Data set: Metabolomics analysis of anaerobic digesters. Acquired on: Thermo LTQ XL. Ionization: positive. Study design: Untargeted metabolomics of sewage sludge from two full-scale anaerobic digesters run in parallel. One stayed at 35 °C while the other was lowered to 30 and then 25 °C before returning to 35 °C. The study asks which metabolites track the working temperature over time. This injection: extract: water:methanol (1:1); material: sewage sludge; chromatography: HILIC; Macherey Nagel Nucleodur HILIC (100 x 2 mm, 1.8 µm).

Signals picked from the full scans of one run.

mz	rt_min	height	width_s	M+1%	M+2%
137.045	3.87	4.1e6	11	5	-
79.989	3.97	4.5e5	10	-	-
136.061	4.04	5.5e5	15	-	-
79.989	4.08	4.1e5	8	-	-
88.075	4.10	5.2e5	6	-	-
137.045	4.12	3.9e6	9	4	-
136.061	4.12	5.7e5	17	-	-
88.075	4.12	5.2e5	4	-	-
137.045	4.15	3.6e6	11	4	-
88.075	4.15	5.1e5	7	-	-
79.989	4.18	3.9e5	4	-	-
88.075	4.21	5.2e5	9	-	-
79.989	4.26	4.8e5	4	-	-
137.045	4.32	3.4e6	10	-	-
136.062	4.32	5.0e5	6	4	-
136.061	4.40	5.6e5	8	-	-
88.075	4.41	5.6e5	8	-	-
79.989	4.41	5.2e5	8	-	-
137.045	4.44	2.6e6	7	-	-
88.075	4.51	5.4e5	9	-	-
136.061	4.52	5.5e5	7	-	-
79.989	4.52	4.6e5	7	-	-
137.046	4.54	2.0e6	4	-	-
136.062	4.57	5.0e5	7	3	-
88.075	4.58	5.0e5	5	-	-
88.075	4.65	5.3e5	3	-	-
64.015	4.68	3.8e5	13	-	-
64.015	4.76	5.0e5	4	-	-
137.045	4.77	1.6e6	7	-	-
137.045	4.79	1.5e6	3	-	-
79.989	4.80	5.2e5	5	-	-
64.015	4.83	4.4e5	6	-	-
137.046	4.85	1.4e6	6	-	-
79.989	4.89	5.7e5	8	-	-
88.075	4.89	5.5e5	17	-	-
79.989	4.94	5.1e5	5	-	-
88.075	4.96	5.1e5	8	-	-
79.989	5.13	5.9e5	9	-	-
137.046	5.14	1.2e6	11	-	-
88.075	5.14	5.2e5	8	-	-
79.989	5.19	5.3e5	4	-	-
88.075	5.19	5.0e5	3	-	-
137.045	5.24	1.2e6	9	-	-
269.088	5.25	4.4e5	61	7	-
88.075	5.27	5.6e5	8	2	-
79.989	5.28	6.8e5	7	-	-
64.015	5.33	4.9e5	11	-	-
64.015	5.39	6.1e5	14	-	-
88.075	5.39	5.0e5	16	-	-
137.045	5.44	6.5e5	9	-	-
79.989	5.53	8.1e5	4	-	-
79.989	5.58	7.9e5	7	-	-
64.015	5.58	6.1e5	6	-	-
164.110	5.64	4.8e5	5	-	-
88.075	5.65	4.9e5	14	-	-
79.989	5.70	9.5e5	5	-	-
64.015	5.70	7.4e5	7	-	-
164.110	5.70	5.3e5	4	-	-
79.989	5.74	8.8e5	3	-	-
64.015	5.76	9.8e5	5	-	-
59.060	5.76	4.2e5	15	-	-
164.110	5.87	6.6e5	6	-	-
79.989	5.91	1.0e6	8	-	-
59.060	5.91	4.8e5	12	-	-
164.110	5.93	7.4e5	5	-	-
286.114	5.94	3.0e6	57	6	1
79.989	5.96	1.2e6	5	1	5
64.015	5.96	8.3e5	18	-	-
88.075	5.97	4.7e5	11	-	-
79.989	5.99	1.2e6	9	1	-
112.050	6.02	1.0e6	6	-	-
88.075	6.03	4.8e5	17	2	-
59.060	6.05	4.5e5	8	-	-
79.989	6.06	9.1e5	3	1	-
59.060	6.11	5.1e5	5	2	-
274.274	6.18	2.5e6	21	13	-
112.050	6.18	1.9e6	7	2	-
79.989	6.21	6.9e5	6	-	-
64.016	6.21	4.7e5	5	-	-
64.015	6.24	5.3e5	15	-	-
59.060	6.24	5.1e5	7	-	-
152.056	6.27	5.9e5	5	-	-
112.050	6.29	1.7e6	4	-	-
59.060	6.32	4.9e5	5	-	-
112.050	6.33	2.0e6	9	-	-
164.110	6.33	1.5e6	24	-	-
152.056	6.33	6.6e5	9	-	-
228.098	6.35	8.6e5	29	-	-
59.060	6.35	5.5e5	7	-	-
112.050	6.44	1.5e6	7	-	-
455.188	6.44	7.5e5	16	-	-
59.060	6.50	4.9e5	8	2	-
112.050	6.53	9.8e5	7	-	-
453.344	6.61	2.4e6	16	-	-
475.325	6.62	6.1e6	17	18	2
152.056	6.62	7.4e5	10	3	-
491.299	6.64	8.3e5	14	20	-
59.060	6.67	5.5e5	11	-	-
152.056	6.70	5.9e5	5	-	-
59.060	6.76	6.6e5	14	-	-
